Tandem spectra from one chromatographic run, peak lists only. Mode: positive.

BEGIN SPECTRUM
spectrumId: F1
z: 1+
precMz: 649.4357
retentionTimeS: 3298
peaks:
632.7440|5, 631.8060|44, 630.8250|60,
618.9713|5, 617.8568|5, 613.8535|3,
602.9029|3, 593.6047|100, 592.6849|12,
591.8398|9, 591.0836|6, 589.8118|5,
575.7458|3, 537.6109|3, 387.2621|4,
149.1816|15, 135.1384|13
END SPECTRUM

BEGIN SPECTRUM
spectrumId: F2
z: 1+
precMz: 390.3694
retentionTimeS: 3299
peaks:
356.3536|3, 355.3479|5, 317.6707|6,
306.3700|100, 297.3044|8, 284.3535|3,
259.2760|4, 166.1467|6
END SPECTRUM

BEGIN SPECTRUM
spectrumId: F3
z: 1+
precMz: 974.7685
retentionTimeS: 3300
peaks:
607.3900|9, 551.3269|53, 495.2641|100,
439.2020|35, 383.1388|4, 368.3879|7
END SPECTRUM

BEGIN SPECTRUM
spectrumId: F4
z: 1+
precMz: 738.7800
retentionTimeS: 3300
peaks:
720.9012|9, 702.8837|3, 696.7319|8,
695.7812|55, 694.8522|4, 693.7292|3,
682.7708|8, 680.6918|10, 679.7478|100,
598.6948|8, 597.7625|40, 583.7433|4,
553.7411|4, 372.6509|4, 164.1573|4
END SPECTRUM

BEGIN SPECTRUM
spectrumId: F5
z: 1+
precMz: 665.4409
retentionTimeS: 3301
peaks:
648.7715|18, 647.7892|47, 646.8093|36,
630.7897|7, 629.7198|7, 629.0159|3,
609.6077|100, 608.6185|89, 607.7313|18,
606.7344|3, 605.6552|7, 591.7890|4,
581.6950|7, 580.6423|13, 555.6729|5,
553.5912|7, 552.5879|6, 544.8630|4,
459.5356|8, 403.4648|4, 343.3376|4,
342.3366|7
END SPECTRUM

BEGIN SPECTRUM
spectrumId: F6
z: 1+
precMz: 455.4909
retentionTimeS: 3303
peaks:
441.1153|3, 438.3673|6, 396.4096|34,
395.4055|4, 377.8640|3, 356.3793|4,
356.1688|3, 354.3987|7, 338.3696|13,
337.3647|8, 319.2202|3, 256.2623|13,
229.1567|4, 218.1532|100, 203.1426|10,
201.1267|52, 175.1103|4, 115.0942|5,
114.0911|18, 106.9083|4
END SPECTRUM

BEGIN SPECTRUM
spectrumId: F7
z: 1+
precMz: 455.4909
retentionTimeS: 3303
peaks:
439.6855|100, 428.7545|10, 426.6797|42,
425.7148|16, 421.7428|77, 420.7004|41,
411.4733|14, 402.2097|17, 399.6746|27,
398.3201|20, 397.6926|42, 393.6918|11,
386.6625|19, 383.3670|17, 357.7426|12,
338.7050|24, 312.8309|13, 302.8915|10,
271.1721|13, 204.2472|22, 203.1515|31,
187.1492|11
END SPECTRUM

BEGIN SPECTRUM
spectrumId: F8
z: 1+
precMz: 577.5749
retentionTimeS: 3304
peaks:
560.7228|13, 559.7781|100, 558.8566|22,
545.7609|3, 541.8671|10, 521.7109|11,
519.7279|3, 517.7265|3
END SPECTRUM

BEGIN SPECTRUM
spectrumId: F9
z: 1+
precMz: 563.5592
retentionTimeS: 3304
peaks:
546.6537|11, 545.6908|100, 544.7712|10,
527.6797|9, 517.6818|8, 505.4955|8,
503.8479|3, 309.3777|3
END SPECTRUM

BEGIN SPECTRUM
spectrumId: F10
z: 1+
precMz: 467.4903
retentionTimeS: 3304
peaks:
467.4867|100, 449.4542|29, 408.4439|10,
397.7446|11, 215.1462|15, 214.1116|11,
159.0481|9, 123.1171|24, 114.0910|26,
111.1171|18, 111.0590|10, 109.1009|26,
100.1123|18, 97.1001|17, 97.0942|9,
95.0853|27, 93.8823|9
END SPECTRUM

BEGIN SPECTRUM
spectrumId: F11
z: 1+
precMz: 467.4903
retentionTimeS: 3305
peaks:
459.1301|4, 450.5490|100, 439.6884|14,
438.7855|6, 430.8076|5, 425.6669|8,
424.7224|15, 422.5155|13, 420.7681|15,
412.4050|5, 411.4574|35, 408.6938|20,
232.2312|6, 229.2883|5, 215.2652|5,
163.2038|4, 155.2039|6, 139.1457|4
END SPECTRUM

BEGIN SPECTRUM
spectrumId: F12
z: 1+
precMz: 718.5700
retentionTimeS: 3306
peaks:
577.7042|37, 576.7233|19, 575.7292|5,
185.1164|6, 184.1373|100
END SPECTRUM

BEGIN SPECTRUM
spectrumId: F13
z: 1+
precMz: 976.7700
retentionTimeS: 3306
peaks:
553.3326|6, 552.3303|10, 497.2712|9,
496.2672|20, 495.2644|9, 441.2061|4,
440.2047|9, 439.2010|6, 309.2779|100,
281.2466|97
END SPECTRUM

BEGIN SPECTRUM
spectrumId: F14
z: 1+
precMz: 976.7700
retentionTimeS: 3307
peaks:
610.2366|5, 609.5424|86, 608.5776|100,
607.5881|36, 553.4860|14, 552.4865|21,
551.4932|9, 496.4614|4, 495.4105|3,
309.3311|9, 281.2908|9
END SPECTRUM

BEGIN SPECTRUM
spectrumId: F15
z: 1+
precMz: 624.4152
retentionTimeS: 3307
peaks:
617.9575|4, 607.6794|26, 606.8516|56,
605.8978|10, 594.7036|3, 589.7819|5,
588.8593|4, 579.8489|6, 578.8973|6,
569.2950|5, 568.5496|100, 567.5391|17,
566.7917|12, 561.7057|5, 543.8054|4,
540.9837|3, 536.7275|4, 512.4801|11,
511.4633|3, 384.4056|4, 369.3265|4,
295.3098|4
END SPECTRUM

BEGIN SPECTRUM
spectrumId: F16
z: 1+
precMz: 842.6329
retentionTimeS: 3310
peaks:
824.8615|7, 784.7418|14, 657.8198|100,
656.7676|9, 655.7892|6, 184.1553|24
END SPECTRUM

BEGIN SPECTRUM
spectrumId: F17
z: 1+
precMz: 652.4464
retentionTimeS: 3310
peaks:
551.3275|16, 495.2645|100, 439.2024|89,
383.1395|20
END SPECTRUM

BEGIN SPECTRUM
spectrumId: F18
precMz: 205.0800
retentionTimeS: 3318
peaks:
164.0572|74, 159.2053|100, 154.8861|19,
151.1582|33, 145.1629|13, 144.1234|27,
133.1477|68, 130.1436|9, 109.0828|68,
104.1405|46
END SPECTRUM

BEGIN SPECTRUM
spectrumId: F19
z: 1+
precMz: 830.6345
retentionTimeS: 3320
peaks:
813.9333|10, 812.8545|41, 794.9512|6,
775.6914|4, 772.8915|37, 771.8590|48,
771.0250|11, 743.8147|8, 718.9565|18,
675.0117|6, 661.7372|5, 647.8296|9,
645.8463|100, 644.7839|11, 643.8637|10,
631.8247|16, 575.7986|19, 561.9006|5,
462.3911|4, 247.2461|8, 184.0752|21,
170.2108|6
END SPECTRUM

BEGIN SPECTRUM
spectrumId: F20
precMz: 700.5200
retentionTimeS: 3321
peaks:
682.7243|34, 681.7512|24, 392.3975|4,
391.4250|9, 390.3840|7, 366.3901|46,
365.3881|100, 364.3794|84, 337.3913|13,
336.3865|24, 335.3647|17
END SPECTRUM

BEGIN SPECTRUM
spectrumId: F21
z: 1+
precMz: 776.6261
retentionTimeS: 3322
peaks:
591.5326|5, 187.0806|7, 186.0772|26,
185.0764|28, 184.0729|100, 95.0856|5
END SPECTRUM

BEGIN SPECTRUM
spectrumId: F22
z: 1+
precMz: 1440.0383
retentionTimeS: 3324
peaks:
1408.9999|4, 1381.1846|6, 1268.3607|13,
1262.6428|7, 1255.9895|6, 1224.1199|5,
1159.9519|5, 1158.3390|5, 862.6274|4,
861.3181|5, 720.7048|5, 694.4527|5,
376.4604|4, 342.8629|5, 297.9206|5,
276.3115|4, 186.0754|7, 185.0763|13,
184.0728|100, 126.9352|4, 107.1195|4,
98.9832|5
END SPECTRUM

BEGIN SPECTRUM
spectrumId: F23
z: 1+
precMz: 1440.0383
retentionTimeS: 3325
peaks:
965.0353|14, 785.8414|4, 784.8007|8,
742.7610|80, 721.9426|10, 720.8883|15,
719.8402|12, 718.9466|6, 698.7599|36,
602.5571|4, 601.7567|100, 364.3557|8
END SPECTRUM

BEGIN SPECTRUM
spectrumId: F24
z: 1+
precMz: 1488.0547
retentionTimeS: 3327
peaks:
1429.4244|7, 1013.0063|19, 790.7402|8,
786.9338|8, 784.9513|18, 772.8176|100,
769.9835|22, 768.9678|13, 746.8381|12,
742.8373|13, 730.8778|18, 721.0034|10,
719.9354|14, 719.0140|20, 717.8347|9,
716.7485|79, 704.8234|12, 698.7108|87,
605.8116|25, 604.0088|10, 476.5225|9,
364.4338|23
END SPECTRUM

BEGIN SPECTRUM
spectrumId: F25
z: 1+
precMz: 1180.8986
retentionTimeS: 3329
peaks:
1164.2947|51, 1163.4811|8, 899.9194|5,
856.0143|15, 679.7996|3, 661.7374|4,
617.5935|4, 573.6556|4, 485.5267|8,
395.4882|4, 311.2965|5, 310.0735|100,
307.7121|3
END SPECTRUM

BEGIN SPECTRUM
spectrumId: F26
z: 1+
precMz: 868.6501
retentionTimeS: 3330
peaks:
851.8170|5, 850.9667|32, 833.8955|5,
824.7648|7, 811.7567|7, 810.8719|100,
809.8610|12, 808.9067|11, 787.9556|5,
756.9000|9, 726.8741|6, 722.8657|6,
683.8779|49, 683.0153|6, 674.8455|8,
673.8673|9, 609.9562|10, 561.9146|8,
520.5731|5, 508.6624|5, 312.3551|5,
184.1488|12
END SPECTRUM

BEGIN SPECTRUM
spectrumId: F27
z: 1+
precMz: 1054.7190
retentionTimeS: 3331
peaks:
1036.9509|8, 893.5802|3, 892.8348|40,
730.6904|27, 568.7405|100, 550.7212|24
END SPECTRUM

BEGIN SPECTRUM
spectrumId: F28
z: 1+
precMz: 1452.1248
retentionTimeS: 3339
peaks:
1393.5107|4, 917.9659|10, 901.9452|3,
748.8807|13, 735.8207|9, 734.8557|67,
734.1611|3, 732.8860|12, 719.8018|5,
718.8412|100, 717.9668|9, 716.8369|5
END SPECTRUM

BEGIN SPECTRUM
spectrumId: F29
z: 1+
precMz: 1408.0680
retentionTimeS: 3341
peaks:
1379.1843|27, 1252.6471|9, 1239.6726|7,
1197.6150|4, 1174.2888|9, 1170.1672|11,
1054.8188|3, 1020.8191|4, 913.1533|19,
810.7927|9, 802.8380|4, 772.1550|14,
742.7256|7, 737.8160|8, 736.0632|5,
734.8569|100, 733.8917|6, 719.5127|7,
670.2095|6, 660.8394|8, 444.9977|5,
337.2620|4
END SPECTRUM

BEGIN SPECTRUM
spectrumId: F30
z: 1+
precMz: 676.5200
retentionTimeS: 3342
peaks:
658.7238|31, 657.7567|6, 366.3639|64,
365.3954|100, 364.3891|64, 313.3771|13,
312.3618|20, 311.3465|16
END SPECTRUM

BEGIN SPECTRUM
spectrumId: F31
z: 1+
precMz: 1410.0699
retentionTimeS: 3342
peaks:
1378.6727|15, 1298.4955|10, 1289.8992|5,
1228.7273|9, 1133.4991|17, 1073.0548|9,
859.8590|82, 858.8605|100, 812.0842|27,
811.0297|20, 786.8093|5, 772.7970|11,
744.9398|17, 737.5957|11, 736.7272|42,
736.0150|40, 734.8044|25, 718.8621|17,
692.9354|16, 686.7701|6, 676.6387|6,
556.5161|12
END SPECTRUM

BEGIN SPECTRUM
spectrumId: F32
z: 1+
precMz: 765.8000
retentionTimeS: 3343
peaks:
748.8489|12, 747.9673|31, 733.8643|5,
722.7314|46, 721.8623|13, 707.7594|45,
706.6865|100, 705.8688|14, 667.7222|48,
653.9458|4, 634.4752|5, 625.8867|11,
624.7820|83, 623.7278|8, 582.7170|10,
580.8065|19, 537.7781|5, 502.4356|9,
480.5842|6, 476.6562|5, 385.4019|9,
184.2378|10
END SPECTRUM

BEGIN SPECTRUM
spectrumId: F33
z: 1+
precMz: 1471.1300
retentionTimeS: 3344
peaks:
1411.4695|5, 919.9545|5, 918.9479|5,
750.8607|10, 749.8505|14, 748.8680|8,
737.8163|9, 736.8359|65, 735.8519|100,
734.8392|55
END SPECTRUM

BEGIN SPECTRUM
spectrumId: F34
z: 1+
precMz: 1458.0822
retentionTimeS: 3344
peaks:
1398.5350|17, 921.0914|7, 908.0765|8,
899.9098|20, 837.8521|7, 784.9628|24,
756.9685|10, 752.9753|17, 750.9684|12,
742.9023|17, 741.0759|14, 739.9843|10,
738.9081|14, 737.9875|9, 736.0919|31,
734.8871|100, 721.9929|24, 720.9187|11,
719.8333|7, 718.9830|6, 716.8597|25,
601.8162|31
END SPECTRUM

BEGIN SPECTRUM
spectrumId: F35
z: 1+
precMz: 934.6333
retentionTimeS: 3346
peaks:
917.9260|57, 917.1221|59, 916.0732|55,
903.0718|100, 876.9390|41, 875.7800|40,
874.8109|37, 785.9276|42, 749.6112|54,
735.8102|74, 734.8652|56, 674.7855|40,
636.6143|38, 613.1159|74, 603.8270|94,
577.7767|66, 550.0444|41, 506.7243|38,
495.7060|41, 413.4336|63, 373.3012|60,
339.3814|62
END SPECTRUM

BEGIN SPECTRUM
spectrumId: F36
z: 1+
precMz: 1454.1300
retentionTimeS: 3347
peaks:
1395.4607|3, 1394.5250|7, 918.9633|11,
917.9768|7, 902.9181|3, 749.8653|13,
748.7908|10, 736.7992|14, 735.7858|58,
734.7981|54, 733.8092|10, 732.7899|8,
720.7804|22, 719.8069|100, 718.7932|88
END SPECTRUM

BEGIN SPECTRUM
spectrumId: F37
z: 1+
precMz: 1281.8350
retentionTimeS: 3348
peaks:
1263.3260|25, 1242.6458|25, 1036.0715|25,
996.0548|33, 991.0066|18, 986.9321|41,
926.9595|14, 853.0623|8, 773.6289|18,
745.0443|100, 743.8665|44, 742.8668|61,
736.7548|27, 721.4169|35, 648.9906|20,
578.6122|40, 547.2334|9, 531.0996|15,
487.4683|7, 473.7821|6, 441.2772|8,
372.2570|7
END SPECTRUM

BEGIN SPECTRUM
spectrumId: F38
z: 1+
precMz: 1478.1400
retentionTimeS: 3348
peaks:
1419.4152|8, 943.9576|6, 918.9091|3,
917.8588|10, 774.7665|10, 761.7816|4,
760.8072|41, 759.8956|3, 758.8301|12,
757.8672|4, 749.7842|5, 748.7717|16,
744.8156|100, 743.8228|32, 742.7778|29,
736.7656|5, 735.7913|28, 734.7571|78,
732.9015|8, 719.7140|6, 718.7306|69
END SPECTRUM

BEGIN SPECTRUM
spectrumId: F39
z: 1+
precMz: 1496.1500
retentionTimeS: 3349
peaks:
1437.5194|5, 1436.4596|8, 945.0408|7,
943.9116|5, 918.9155|6, 917.9717|5,
775.8684|14, 774.8909|12, 762.8497|19,
761.8508|100, 760.8722|79, 760.2288|3,
749.8762|13, 748.8502|11, 736.8286|17,
735.8188|90, 734.8542|79
END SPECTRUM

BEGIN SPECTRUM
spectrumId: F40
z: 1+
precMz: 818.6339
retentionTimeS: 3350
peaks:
760.8680|16, 706.9397|4, 633.7900|100,
632.8394|20, 631.8040|13, 184.1475|4
END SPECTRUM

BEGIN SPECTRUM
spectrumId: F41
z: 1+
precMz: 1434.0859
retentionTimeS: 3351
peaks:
1415.4187|5, 1375.5284|6, 1359.1881|14,
1353.3989|12, 1099.3892|16, 926.0377|6,
900.2980|4, 859.8134|5, 762.2071|7,
760.8269|100, 735.8209|22, 734.6891|8,
733.0193|13, 730.8488|18, 719.3895|11,
718.7461|45, 717.5222|9, 716.7385|36,
584.2772|4, 576.5815|10, 563.7404|9,
372.0677|4
END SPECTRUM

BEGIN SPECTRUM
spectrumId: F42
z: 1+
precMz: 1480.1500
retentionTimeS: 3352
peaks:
1421.4525|4, 1420.5049|8, 944.9503|12,
943.9399|7, 903.0000|3, 775.8970|15,
774.9565|13, 762.8304|17, 761.8323|71,
760.8640|59, 759.8907|5, 746.8135|8,
745.8502|23, 744.8243|19, 736.8275|3,
735.8929|15, 734.8101|17, 733.8433|13,
732.8179|10, 720.7996|22, 719.8244|100,
718.8185|93
END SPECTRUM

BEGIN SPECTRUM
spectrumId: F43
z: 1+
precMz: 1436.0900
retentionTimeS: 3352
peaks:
1377.4532|5, 901.8953|5, 885.8748|4,
884.8250|11, 858.8743|4, 761.8425|7,
732.8841|16, 719.7464|6, 718.8044|100,
717.8855|4
END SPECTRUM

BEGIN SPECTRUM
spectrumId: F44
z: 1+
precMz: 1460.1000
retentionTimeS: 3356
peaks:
1401.4159|4, 882.8691|4, 760.9094|100,
744.9759|7, 742.9473|21, 736.8753|4,
732.9601|4, 718.9189|23, 717.0402|6,
716.4010|7
END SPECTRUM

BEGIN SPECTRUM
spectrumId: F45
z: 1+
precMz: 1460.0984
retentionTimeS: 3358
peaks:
1417.3073|5, 1298.5444|5, 1268.5481|5,
1233.6412|7, 1224.5391|4, 1168.7266|4,
1160.0201|5, 1054.5381|4, 865.6901|4,
816.3270|4, 513.3441|4, 405.3050|4,
308.0656|43, 281.1226|4, 188.1014|4,
188.0858|4, 184.0729|100, 124.9997|5,
104.1066|11, 103.9292|4, 94.9047|4
END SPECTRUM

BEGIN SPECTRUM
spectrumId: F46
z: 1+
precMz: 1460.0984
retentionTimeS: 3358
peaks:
902.0009|8, 900.9705|4, 886.8229|3,
885.9546|60, 884.8835|100, 762.8691|10,
761.9049|14, 760.9573|9, 758.9480|7,
758.3226|7, 744.8477|29, 744.0226|7,
732.8967|3, 718.8993|22, 308.3329|5
END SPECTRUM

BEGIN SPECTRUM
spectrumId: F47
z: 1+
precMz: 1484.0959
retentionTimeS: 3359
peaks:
1484.0934|7, 784.9833|46, 783.9672|72,
782.8107|14, 778.9446|12, 777.9543|13,
764.7501|22, 763.8065|23, 762.8340|19,
761.9230|11, 760.8180|100, 742.8284|50,
736.9736|7, 735.0662|13, 724.7714|16,
723.8647|28, 722.9327|23, 721.8558|40,
721.0907|10, 719.8824|17, 601.8185|25,
308.2235|8
END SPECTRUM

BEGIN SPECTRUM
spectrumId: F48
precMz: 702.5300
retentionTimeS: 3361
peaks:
392.2823|6, 391.2790|15, 390.2773|7,
313.2632|52, 312.2604|100, 311.2568|69,
294.3081|5, 293.2998|10, 292.2995|7,
238.2236|4, 219.2100|3, 135.1167|4,
121.1003|4, 97.1012|6, 95.0850|4
END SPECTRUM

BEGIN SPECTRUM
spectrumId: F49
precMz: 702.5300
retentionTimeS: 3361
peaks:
684.7335|33, 683.7120|12, 392.4052|67,
391.4209|100, 390.4010|57, 312.3596|22,
311.3467|11
END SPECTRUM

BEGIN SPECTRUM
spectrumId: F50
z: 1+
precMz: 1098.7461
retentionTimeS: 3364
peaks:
1081.0913|5, 937.0634|34, 936.3475|5,
774.9526|24, 612.8370|100, 594.8571|19
END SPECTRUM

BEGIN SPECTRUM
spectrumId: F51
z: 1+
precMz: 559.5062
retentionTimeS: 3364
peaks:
542.6307|11, 541.7131|100, 540.7320|10,
524.7998|3, 523.7989|11, 501.7588|7,
499.7221|3, 475.5794|6, 427.8080|5,
403.6512|3, 306.0733|10, 260.3267|4,
234.2267|6, 233.2573|9, 137.1367|4,
135.1042|5
END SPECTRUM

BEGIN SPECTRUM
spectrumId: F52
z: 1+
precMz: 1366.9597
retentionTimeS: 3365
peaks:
1349.2332|15, 1347.3884|27, 1344.2239|8,
1335.3439|47, 1324.1329|7, 1239.0834|20,
1147.9105|6, 1143.3624|8, 1125.0649|19,
1015.0526|6, 921.7775|5, 811.9984|91,
810.1978|12, 789.1361|12, 784.8955|35,
761.8322|58, 760.9528|100, 758.8487|43,
688.6976|5, 675.7242|20, 668.4785|17
END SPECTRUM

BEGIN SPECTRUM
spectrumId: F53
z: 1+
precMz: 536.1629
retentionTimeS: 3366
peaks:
415.0358|41, 359.0279|15, 344.9756|21,
341.0169|7, 340.3205|3, 326.9644|3,
299.0612|100, 281.0507|54, 239.0944|7,
225.0424|4, 223.0632|9, 221.0839|11,
167.0551|18, 149.0446|47
END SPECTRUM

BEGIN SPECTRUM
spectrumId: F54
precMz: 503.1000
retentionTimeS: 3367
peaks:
415.0352|30, 359.0274|24, 344.9751|50,
341.0172|9, 326.9643|7, 299.0609|83,
281.0504|47, 239.0941|11, 221.0835|19,
167.0550|34, 149.0445|100
END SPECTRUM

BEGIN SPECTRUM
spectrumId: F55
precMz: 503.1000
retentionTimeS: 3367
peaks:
415.1587|41, 341.1443|15, 299.0582|5,
281.7803|9, 281.1140|100, 221.1680|13
END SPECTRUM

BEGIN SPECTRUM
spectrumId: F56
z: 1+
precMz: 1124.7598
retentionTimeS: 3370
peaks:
1108.1429|45, 1107.1393|64, 1092.9874|13,
1089.9618|13, 1065.2207|35, 963.1327|89,
945.9584|9, 858.4539|7, 800.9515|100,
681.2820|9, 638.8860|84, 620.8104|49,
602.6898|25, 598.2775|25, 547.1091|4,
537.4376|19, 500.3403|14, 473.5763|10,
297.3315|34, 265.2614|23
END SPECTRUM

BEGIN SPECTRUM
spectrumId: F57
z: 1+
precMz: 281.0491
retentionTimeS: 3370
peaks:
265.1672|18, 264.2868|100, 245.2792|5,
207.1676|20, 205.0872|16, 184.1575|20,
182.1406|14, 167.0988|5, 151.1828|13,
140.0649|21, 121.1404|12, 113.0535|8,
108.0766|11
END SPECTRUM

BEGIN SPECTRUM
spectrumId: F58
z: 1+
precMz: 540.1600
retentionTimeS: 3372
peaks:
419.0319|52, 418.0347|12, 417.0340|19,
363.0218|11, 361.0259|12, 348.9709|20,
346.9733|18, 303.0555|43, 302.0591|36,
301.0582|100, 300.0615|25, 299.0612|27,
285.0457|21, 284.0479|14, 283.0476|48,
282.0503|13, 281.0500|17, 169.0513|11,
167.0552|17, 151.0411|42, 150.0433|12,
149.0445|55
END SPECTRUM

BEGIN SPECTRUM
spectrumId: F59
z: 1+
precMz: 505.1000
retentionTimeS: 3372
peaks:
445.2705|11, 417.0336|58, 416.0344|8,
415.0333|7, 361.0246|22, 346.9731|51,
345.9771|15, 344.9750|24, 343.0146|11,
301.0579|58, 300.0617|23, 299.0607|49,
283.0472|32, 282.0507|12, 281.0506|39,
239.0944|8, 221.0840|11, 169.0516|9,
167.0553|38, 151.0413|30, 150.0439|16,
149.0445|100
END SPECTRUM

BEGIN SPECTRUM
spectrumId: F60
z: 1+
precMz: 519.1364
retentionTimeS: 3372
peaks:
487.0559|4, 463.3728|7, 415.0357|22,
390.7289|4, 359.0271|13, 344.9749|43,
299.0610|100, 281.0502|59, 239.0948|13,
225.0432|6, 223.0627|8, 221.0830|14,
167.0548|23, 149.0446|66, 133.0739|4,
123.9857|4, 106.9067|5
END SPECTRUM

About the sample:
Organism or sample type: Homo sapiens
MS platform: LTQ Orbitrap Velos
Run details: treatment: icMERS-CoV infection; material: primary human airway epithelial cells; time: 48 h; method: lipidomics LC-MS/MS positive mode, HSS T3 column, LTQ Orbitrap Velos
Title: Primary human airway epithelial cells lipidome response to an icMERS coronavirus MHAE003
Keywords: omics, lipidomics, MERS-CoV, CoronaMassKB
